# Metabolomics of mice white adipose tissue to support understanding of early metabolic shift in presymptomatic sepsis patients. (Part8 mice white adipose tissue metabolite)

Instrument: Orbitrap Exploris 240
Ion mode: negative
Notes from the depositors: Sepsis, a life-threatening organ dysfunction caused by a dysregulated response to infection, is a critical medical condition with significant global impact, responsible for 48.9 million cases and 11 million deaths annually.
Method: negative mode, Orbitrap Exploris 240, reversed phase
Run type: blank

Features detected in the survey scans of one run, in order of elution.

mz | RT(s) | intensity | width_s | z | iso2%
192.890 | 503 | 2.5e4 | 6 | - | -
466.816 | 504 | 8.3e4 | 45 | - | -
534.781 | 504 | 5.7e4 | 74 | - | -
619.767 | 504 | 5.4e4 | 52 | - | -
395.892 | 504 | 4.7e4 | 6 | - | -
278.889 | 504 | 4.4e4 | 28 | - | -
507.876 | 504 | 3.6e4 | 28 | - | -
673.743 | 504 | 3.3e4 | 3 | - | -
190.888 | 505 | 7.6e4 | 48 | - | -
219.951 | 505 | 7.4e4 | 5 | - | -
292.869 | 505 | 5.9e4 | 53 | - | -
410.812 | 505 | 4.0e4 | 71 | - | -
300.953 | 505 | 4.0e4 | 34 | - | -
263.866 | 505 | 3.9e4 | 5 | - | -
149.004 | 505 | 3.2e4 | 9 | - | -
494.815 | 505 | 3.0e4 | 9 | - | -
166.994 | 505 | 2.9e4 | 7 | - | -
535.808 | 505 | 2.8e4 | 7 | - | -
402.851 | 505 | 2.7e4 | 12 | - | -
602.765 | 505 | 2.5e4 | 5 | - | -
230.843 | 505 | 1.1e5 | 55 | - | -
536.805 | 505 | 6.4e4 | 43 | - | -
514.894 | 505 | 4.6e4 | 68 | - | -
158.939 | 505 | 4.1e4 | 73 | - | -
165.844 | 505 | 3.7e4 | 61 | - | -
133.904 | 505 | 3.6e4 | 39 | - | -
617.767 | 505 | 3.3e4 | 15 | - | -
372.899 | 505 | 3.1e4 | 8 | - | -
406.862 | 505 | 3.1e4 | 28 | - | -
380.922 | 505 | 2.7e4 | 5 | - | -
286.051 | 506 | 6.4e4 | 3 | - | -
318.872 | 506 | 3.9e4 | 7 | - | -
119.033 | 506 | 3.5e4 | 26 | - | -
314.848 | 506 | 3.2e4 | 7 | - | -
159.008 | 506 | 2.7e4 | 9 | - | -
480.774 | 506 | 2.4e4 | 10 | - | -
310.931 | 507 | 1.0e5 | 63 | - | -
312.851 | 507 | 8.2e4 | 46 | - | -
171.886 | 507 | 4.7e4 | 41 | - | -
191.946 | 507 | 3.5e4 | 7 | - | -
102.957 | 507 | 3.4e4 | 9 | - | -
539.825 | 507 | 2.9e4 | 11 | - | -
261.881 | 507 | 2.7e4 | 7 | - | -
204.897 | 507 | 2.5e4 | 6 | - | -
378.918 | 507 | 9.6e4 | 68 | - | -
375.843 | 507 | 5.8e4 | 52 | - | -
439.889 | 507 | 5.6e4 | 77 | - | -
679.705 | 507 | 3.1e4 | 9 | - | -
485.307 | 507 | 3.0e4 | 3 | - | -
403.850 | 507 | 2.9e4 | 5 | - | -
611.717 | 507 | 2.4e4 | 5 | - | -
299.234 | 508 | 8.5e4 | 3 | - | -
102.934 | 508 | 7.0e4 | 4 | - | -
738.767 | 508 | 5.0e4 | 39 | - | -
608.736 | 508 | 4.0e4 | 11 | - | -
121.923 | 508 | 3.7e4 | 7 | - | -
288.937 | 508 | 3.7e4 | 9 | - | -
182.902 | 508 | 3.3e4 | 3 | - | -
414.851 | 508 | 3.1e4 | 25 | - | -
330.899 | 508 | 3.1e4 | 5 | - | -
573.789 | 508 | 3.1e4 | 47 | - | -
518.831 | 508 | 2.7e4 | 7 | - | -
223.901 | 509 | 9.1e4 | 9 | - | -
180.906 | 509 | 7.8e4 | 49 | - | -
488.091 | 509 | 4.4e4 | 3 | - | -
327.906 | 509 | 4.1e4 | 5 | - | -
392.893 | 509 | 2.6e4 | 11 | - | -
328.827 | 509 | 1.2e5 | 71 | - | -
316.875 | 509 | 7.9e4 | 102 | - | -
576.862 | 509 | 4.3e4 | 36 | - | -
271.874 | 509 | 3.9e4 | 27 | - | -
654.806 | 509 | 3.6e4 | 18 | - | -
216.870 | 509 | 3.6e4 | 41 | - | -
744.784 | 509 | 3.2e4 | 9 | - | -
482.790 | 510 | 1.2e5 | 78 | - | -
178.911 | 510 | 8.5e4 | 43 | - | -
387.286 | 510 | 6.3e4 | 3 | - | -
194.924 | 510 | 6.0e4 | 81 | - | -
237.931 | 510 | 4.8e4 | 67 | - | -
294.880 | 510 | 4.3e4 | 60 | - | -
342.854 | 510 | 4.0e4 | 57 | - | -
390.873 | 510 | 3.6e4 | 10 | - | -
193.997 | 510 | 2.6e4 | 5 | - | -
126.905 | 510 | 2.5e4 | 8 | - | -
236.920 | 510 | 2.4e4 | 7 | - | -
93.909 | 511 | 5.5e4 | 30 | - | -
251.938 | 511 | 3.9e4 | 38 | - | -
458.862 | 511 | 3.5e4 | 22 | - | -
348.839 | 511 | 2.9e4 | 29 | - | -
319.890 | 511 | 2.6e4 | 6 | - | -
293.885 | 511 | 1.2e5 | 47 | - | -
209.834 | 511 | 1.2e5 | 41 | - | -
114.918 | 511 | 1.1e5 | 57 | - | -
130.936 | 511 | 1.0e5 | 6 | - | -
233.861 | 511 | 9.3e4 | 57 | - | -
529.802 | 511 | 8.7e4 | 26 | - | -
281.903 | 511 | 8.0e4 | 40 | - | -
121.905 | 511 | 7.5e4 | 18 | - | -
146.931 | 511 | 6.0e4 | 41 | - | -
283.856 | 511 | 5.7e4 | 16 | - | -
222.901 | 511 | 5.6e4 | 50 | - | -
507.940 | 511 | 5.3e4 | 3 | - | -
269.877 | 511 | 5.1e4 | 14 | - | -
256.868 | 511 | 4.1e4 | 36 | - | -
218.952 | 511 | 4.0e4 | 15 | - | -
202.929 | 511 | 3.8e4 | 9 | - | -
89.941 | 511 | 3.2e4 | 5 | - | -
228.897 | 511 | 3.1e4 | 18 | - | -
657.718 | 511 | 2.8e4 | 4 | - | -
488.808 | 511 | 2.8e4 | 8 | - | -
122.894 | 512 | 9.0e4 | 41 | - | -
213.873 | 512 | 8.9e4 | 58 | - | -
219.951 | 512 | 8.8e4 | 5 | - | -
131.951 | 512 | 8.5e4 | 66 | - | -
525.808 | 512 | 6.9e4 | 31 | - | -
160.893 | 512 | 6.7e4 | 62 | - | -
465.787 | 512 | 6.4e4 | 34 | - | -
156.895 | 512 | 5.5e4 | 46 | - | -
88.933 | 512 | 5.2e4 | 63 | - | -
497.849 | 512 | 4.8e4 | 28 | - | -
214.880 | 512 | 3.7e4 | 13 | - | -
274.960 | 512 | 3.7e4 | 15 | - | -
790.696 | 512 | 3.5e4 | 4 | - | -
264.889 | 512 | 3.4e4 | 21 | - | -
488.778 | 512 | 3.2e4 | 7 | - | -
251.915 | 512 | 2.8e4 | 7 | - | -
340.854 | 513 | 1.1e5 | 78 | - | -
470.838 | 513 | 8.2e4 | 69 | - | -
162.893 | 513 | 8.2e4 | 57 | - | -
601.762 | 513 | 7.6e4 | 69 | - | -
161.894 | 513 | 6.0e4 | 58 | - | -
163.978 | 513 | 4.3e4 | 28 | - | -
624.707 | 513 | 4.2e4 | 43 | - | -
143.932 | 513 | 4.1e4 | 55 | - | -
263.866 | 513 | 4.1e4 | 8 | - | -
480.811 | 513 | 3.9e4 | 17 | - | -
189.940 | 513 | 3.1e4 | 7 | - | -
233.890 | 513 | 3.1e4 | 12 | - | -
146.884 | 513 | 2.6e4 | 19 | - | -
404.954 | 513 | 2.5e4 | 5 | - | -
271.929 | 513 | 8.4e4 | 55 | - | -
533.774 | 513 | 8.1e4 | 76 | - | -
526.851 | 513 | 4.8e4 | 57 | - | -
104.929 | 513 | 4.0e4 | 51 | - | -
517.780 | 513 | 3.4e4 | 11 | - | -
174.908 | 514 | 1.2e5 | 57 | - | -
172.909 | 514 | 7.2e4 | 45 | - | -
193.857 | 514 | 6.0e4 | 35 | - | -
204.018 | 514 | 5.6e4 | 55 | - | -
188.888 | 514 | 5.5e4 | 21 | - | -
511.070 | 514 | 4.8e4 | 7 | - | -
289.895 | 514 | 4.4e4 | 53 | - | -
223.951 | 514 | 3.1e4 | 22 | - | -
208.977 | 514 | 2.9e4 | 5 | - | -
318.872 | 514 | 2.8e4 | 7 | - | -
463.890 | 514 | 2.6e4 | 7 | - | -
102.934 | 515 | 7.7e4 | 12 | - | -
190.934 | 515 | 6.5e4 | 54 | - | -
382.131 | 515 | 5.7e4 | 7 | - | -
647.046 | 515 | 4.4e4 | 8 | - | -
309.153 | 515 | 4.3e4 | 13 | - | -
302.874 | 515 | 3.8e4 | 33 | - | -
451.808 | 515 | 3.3e4 | 9 | - | -
182.902 | 515 | 3.0e4 | 12 | - | -
219.951 | 515 | 7.9e4 | 13 | - | -
235.858 | 515 | 6.5e4 | 63 | - | -
433.128 | 515 | 6.3e4 | 5 | - | -
443.083 | 515 | 5.6e4 | 5 | - | -
141.913 | 515 | 4.9e4 | 55 | - | -
306.860 | 515 | 3.1e4 | 9 | - | -
466.797 | 515 | 2.7e4 | 13 | - | -
388.890 | 515 | 2.6e4 | 5 | - | -
386.859 | 515 | 2.4e4 | 6 | - | -
242.887 | 516 | 8.3e4 | 58 | - | -
458.001 | 516 | 6.1e4 | 5 | - | -
197.902 | 516 | 6.0e4 | 25 | - | -
187.889 | 516 | 5.3e4 | 39 | - | -
209.919 | 516 | 5.2e4 | 11 | - | -
295.882 | 516 | 4.9e4 | 49 | - | -
147.947 | 516 | 4.4e4 | 16 | - | -
380.922 | 516 | 4.0e4 | 7 | - | -
309.857 | 516 | 3.9e4 | 39 | - | -
142.929 | 516 | 3.3e4 | 14 | - | -
417.850 | 516 | 3.2e4 | 6 | - | -
436.132 | 517 | 4.5e4 | 55 | - | -
305.860 | 517 | 4.4e4 | 55 | - | -
556.720 | 517 | 3.9e4 | 28 | - | -
158.893 | 517 | 3.2e4 | 16 | - | -
117.000 | 517 | 2.5e4 | 11 | - | -
210.884 | 517 | 7.0e4 | 57 | - | -
339.807 | 517 | 5.9e4 | 55 | - | -
165.933 | 517 | 5.2e4 | 38 | - | -
233.155 | 517 | 5.1e4 | 3 | - | -
355.849 | 517 | 4.1e4 | 17 | - | -
160.977 | 517 | 3.9e4 | 7 | - | -
325.907 | 517 | 3.9e4 | 55 | - | -
617.767 | 517 | 3.3e4 | 11 | - | -
265.877 | 517 | 2.9e4 | 4 | - | -
187.873 | 517 | 2.8e4 | 22 | - | -
320.834 | 517 | 2.7e4 | 3 | - | -
209.923 | 518 | 7.0e4 | 13 | - | -
237.873 | 518 | 4.4e4 | 53 | - | -
357.922 | 518 | 3.8e4 | 28 | - | -
673.742 | 518 | 3.7e4 | 13 | - | -
288.936 | 518 | 3.7e4 | 10 | - | -
582.881 | 518 | 3.0e4 | 7 | - | -
204.897 | 518 | 2.9e4 | 13 | - | -
426.103 | 518 | 2.9e4 | 8 | - | -
285.853 | 518 | 2.9e4 | 9 | - | -
175.910 | 519 | 8.9e4 | 28 | - | -
175.961 | 519 | 4.5e4 | 26 | - | -
75.009 | 519 | 3.4e4 | 4 | - | -
518.831 | 519 | 3.1e4 | 9 | - | -
105.017 | 519 | 2.8e4 | 12 | - | -
185.875 | 519 | 2.6e4 | 7 | - | -
670.780 | 519 | 7.9e4 | 45 | - | -
271.893 | 519 | 7.7e4 | 70 | - | -
216.883 | 519 | 6.5e4 | 61 | - | -
324.881 | 519 | 5.8e4 | 14 | - | -
205.883 | 519 | 5.6e4 | 38 | - | -
524.775 | 519 | 4.4e4 | 40 | - | -
318.798 | 519 | 3.8e4 | 14 | - | -
324.908 | 519 | 3.5e4 | 8 | - | -
402.851 | 519 | 3.1e4 | 9 | - | -
538.801 | 519 | 2.6e4 | 5 | - | -
444.879 | 519 | 2.4e4 | 5 | - | -
228.908 | 520 | 7.1e4 | 19 | - | -
747.692 | 520 | 4.8e4 | 65 | - | -
346.864 | 520 | 3.9e4 | 19 | - | -
392.894 | 520 | 3.9e4 | 10 | - | -
181.907 | 520 | 3.1e4 | 9 | - | -
384.874 | 520 | 2.9e4 | 7 | - | -
606.788 | 520 | 2.8e4 | 5 | - | -
214.867 | 521 | 1.2e5 | 53 | - | -
123.878 | 521 | 9.8e4 | 58 | - | -
126.874 | 521 | 4.4e4 | 34 | - | -
641.775 | 521 | 2.5e4 | 6 | - | -
223.901 | 521 | 1.2e5 | 8 | - | -
163.897 | 521 | 9.9e4 | 39 | - | -
458.161 | 521 | 9.8e4 | 3 | - | -
136.902 | 521 | 6.7e4 | 20 | - | -
446.161 | 521 | 5.6e4 | 7 | - | -
127.942 | 521 | 4.5e4 | 16 | - | -
132.923 | 521 | 4.4e4 | 25 | - | -
174.926 | 521 | 4.3e4 | 32 | - | -
171.879 | 521 | 4.3e4 | 17 | - | -
756.740 | 521 | 3.0e4 | 5 | - | -
494.790 | 522 | 1.1e5 | 53 | - | -
448.132 | 522 | 9.2e4 | 3 | - | -
222.950 | 522 | 8.5e4 | 30 | - | -
205.014 | 522 | 7.5e4 | 51 | - | -
548.798 | 522 | 5.8e4 | 11 | - | -
199.887 | 522 | 5.5e4 | 64 | - | -
184.890 | 522 | 5.0e4 | 63 | - | -
175.962 | 522 | 5.0e4 | 5 | - | -
593.796 | 522 | 5.0e4 | 55 | - | -
496.790 | 522 | 4.8e4 | 53 | - | -
338.873 | 522 | 4.8e4 | 57 | - | -
498.785 | 522 | 3.8e4 | 5 | - | -
157.863 | 522 | 3.2e4 | 9 | - | -
414.851 | 522 | 2.9e4 | 3 | - | -
218.868 | 522 | 2.8e4 | 6 | - | -
488.779 | 522 | 2.6e4 | 4 | - | -
292.883 | 522 | 2.4e4 | 6 | - | -
420.841 | 523 | 1.1e5 | 63 | - | -
297.827 | 523 | 8.6e4 | 46 | - | -
656.715 | 523 | 8.2e4 | 18 | - | -
102.933 | 523 | 6.9e4 | 3 | - | -
724.703 | 523 | 5.2e4 | 55 | - | -
324.835 | 523 | 5.0e4 | 7 | - | -
793.691 | 523 | 4.2e4 | 13 | - | -
690.750 | 523 | 3.8e4 | 30 | - | -
189.889 | 523 | 3.8e4 | 43 | - | -
87.925 | 523 | 3.6e4 | 7 | - | -
489.825 | 523 | 3.4e4 | 11 | - | -
347.841 | 523 | 3.4e4 | 5 | - | -
517.779 | 523 | 3.3e4 | 3 | - | -
159.008 | 523 | 3.1e4 | 11 | - | -
766.695 | 523 | 2.9e4 | 5 | - | -
147.935 | 523 | 2.8e4 | 13 | - | -
678.797 | 523 | 2.7e4 | 3 | - | -
860.677 | 523 | 2.6e4 | 5 | - | -
170.910 | 523 | 1.0e5 | 56 | - | -
219.951 | 523 | 8.2e4 | 5 | - | -
488.829 | 523 | 7.4e4 | 62 | - | -
302.912 | 523 | 5.9e4 | 47 | - | -
207.976 | 523 | 5.8e4 | 47 | - | -
474.781 | 523 | 3.6e4 | 40 | - | -
141.868 | 523 | 3.4e4 | 30 | - | -
452.923 | 523 | 3.3e4 | 12 | - | -
394.818 | 523 | 3.1e4 | 44 | - | -
320.834 | 523 | 3.1e4 | 3 | - | -
539.826 | 523 | 3.0e4 | 14 | - | -
191.932 | 524 | 4.9e4 | 32 | - | -
106.944 | 524 | 4.6e4 | 55 | - | -
224.909 | 524 | 4.5e4 | 55 | - | -
657.749 | 524 | 3.8e4 | 74 | - | -
748.725 | 524 | 3.3e4 | 9 | - | -
778.711 | 524 | 3.3e4 | 3 | - | -
136.984 | 524 | 3.1e4 | 13 | - | -
89.941 | 524 | 2.8e4 | 5 | - | -
406.847 | 525 | 6.1e4 | 74 | - | -
210.867 | 525 | 5.6e4 | 41 | - | -
199.900 | 525 | 5.2e4 | 65 | - | -
486.786 | 525 | 4.7e4 | 62 | - | -
192.890 | 525 | 2.6e4 | 4 | - | -
484.790 | 525 | 1.0e5 | 71 | - | -
660.824 | 525 | 3.6e4 | 9 | - | -
173.876 | 525 | 3.5e4 | 6 | - | -
511.828 | 526 | 5.0e4 | 39 | - | -
238.858 | 526 | 4.4e4 | 60 | - | -
176.949 | 526 | 3.8e4 | 6 | - | -
154.974 | 526 | 2.7e4 | 3 | - | -
367.906 | 527 | 7.6e4 | 70 | - | -
647.132 | 527 | 8.9e4 | 4 | - | -
561.175 | 527 | 8.0e4 | 6 | - | -
305.870 | 527 | 5.3e4 | 16 | - | -
692.205 | 528 | 1.2e5 | 5 | - | -
113.989 | 528 | 1.1e5 | 13 | - | -
300.920 | 528 | 9.3e4 | 8 | - | -
248.922 | 528 | 9.2e4 | 6 | - | -
293.179 | 528 | 9.1e4 | 4 | - | -
726.151 | 528 | 8.9e4 | 4 | - | -
695.212 | 528 | 8.6e4 | 5 | - | -
562.181 | 528 | 8.5e4 | 3 | - | -
501.318 | 528 | 7.1e4 | 3 | - | -
633.227 | 528 | 7.1e4 | 5 | - | -
727.150 | 528 | 6.9e4 | 5 | - | -
687.194 | 528 | 1.1e5 | 5 | - | -
102.828 | 528 | 1.1e5 | 3 | - | -
203.074 | 528 | 9.9e4 | 3 | - | -
574.144 | 528 | 9.4e4 | 4 | - | -
572.147 | 528 | 9.3e4 | 4 | - | -
217.953 | 528 | 8.8e4 | 8 | - | -
455.313 | 528 | 8.5e4 | 3 | - | -
574.224 | 528 | 8.4e4 | 4 | - | -
670.166 | 528 | 8.3e4 | 3 | - | -
141.936 | 528 | 8.1e4 | 5 | - | -
553.213 | 528 | 8.0e4 | 4 | - | -
114.329 | 528 | 7.6e4 | 3 | - | -
559.201 | 528 | 7.5e4 | 4 | - | -
442.167 | 528 | 7.3e4 | 5 | - | -
102.934 | 528 | 7.3e4 | 7 | - | -
611.156 | 529 | 1.1e5 | 4 | - | -
185.947 | 529 | 1.1e5 | 6 | - | -
157.931 | 529 | 1.1e5 | 8 | - | -
561.232 | 529 | 1.0e5 | 5 | - | -
229.937 | 529 | 9.1e4 | 15 | - | -
935.513 | 529 | 8.7e4 | 3 | - | -
677.239 | 529 | 8.2e4 | 5 | - | -
353.200 | 529 | 8.0e4 | 5 | - | -
131.944 | 529 | 7.7e4 | 8 | - | -
705.169 | 529 | 7.7e4 | 5 | - | -
751.513 | 529 | 7.6e4 | 3 | - | -
755.181 | 529 | 7.6e4 | 5 | - | -
530.204 | 529 | 7.4e4 | 4 | - | -
102.826 | 529 | 6.5e4 | 3 | - | -
175.942 | 529 | 6.2e4 | 8 | - | -
189.940 | 529 | 5.7e4 | 7 | - | -
186.114 | 529 | 5.5e4 | 11 | - | -
340.203 | 529 | 4.9e4 | 7 | - | -
649.131 | 529 | 4.5e4 | 5 | - | -
694.214 | 530 | 1.2e5 | 5 | - | -
569.306 | 530 | 1.0e5 | 4 | - | -
793.136 | 530 | 9.7e4 | 6 | - | -
186.934 | 530 | 6.2e4 | 6 | - | -
396.146 | 530 | 5.5e4 | 4 | - | -
393.250 | 530 | 1.0e5 | 3 | - | -
573.218 | 530 | 5.8e4 | 5 | - | -
367.906 | 531 | 1.1e5 | 8 | - | -
308.864 | 531 | 4.6e4 | 28 | - | -
171.947 | 531 | 4.4e4 | 3 | - | -
463.890 | 531 | 4.4e4 | 5 | - | -
394.152 | 532 | 1.1e5 | 3 | - | -
133.906 | 532 | 9.9e4 | 3 | - | -
377.161 | 532 | 9.5e4 | 3 | - | -
219.950 | 532 | 8.5e4 | 5 | - | -
445.149 | 532 | 7.6e4 | 3 | - | -
175.962 | 532 | 5.2e4 | 11 | - | -
407.879 | 532 | 3.2e4 | 10 | - | -
515.823 | 532 | 3.1e4 | 18 | - | -
417.849 | 532 | 2.6e4 | 6 | - | -
102.933 | 532 | 8.2e4 | 5 | - | -
231.871 | 532 | 4.5e4 | 12 | - | -
488.779 | 532 | 2.6e4 | 6 | - | -
297.925 | 533 | 5.6e4 | 6 | - | -
426.828 | 533 | 2.9e4 | 4 | - | -
309.857 | 534 | 4.1e4 | 18 | - | -
87.925 | 534 | 3.6e4 | 11 | - | -
519.778 | 534 | 3.0e4 | 11 | - | -
327.831 | 534 | 5.2e4 | 45 | - | -
143.932 | 534 | 4.0e4 | 12 | - | -
489.825 | 534 | 3.7e4 | 7 | - | -
227.901 | 534 | 3.3e4 | 24 | - | -
121.923 | 534 | 3.1e4 | 7 | - | -
327.906 | 534 | 3.1e4 | 10 | - | -
288.936 | 534 | 2.9e4 | 8 | - | -
166.994 | 534 | 2.6e4 | 6 | - | -
165.844 | 535 | 3.8e4 | 8 | - | -
576.861 | 535 | 3.5e4 | 3 | - | -
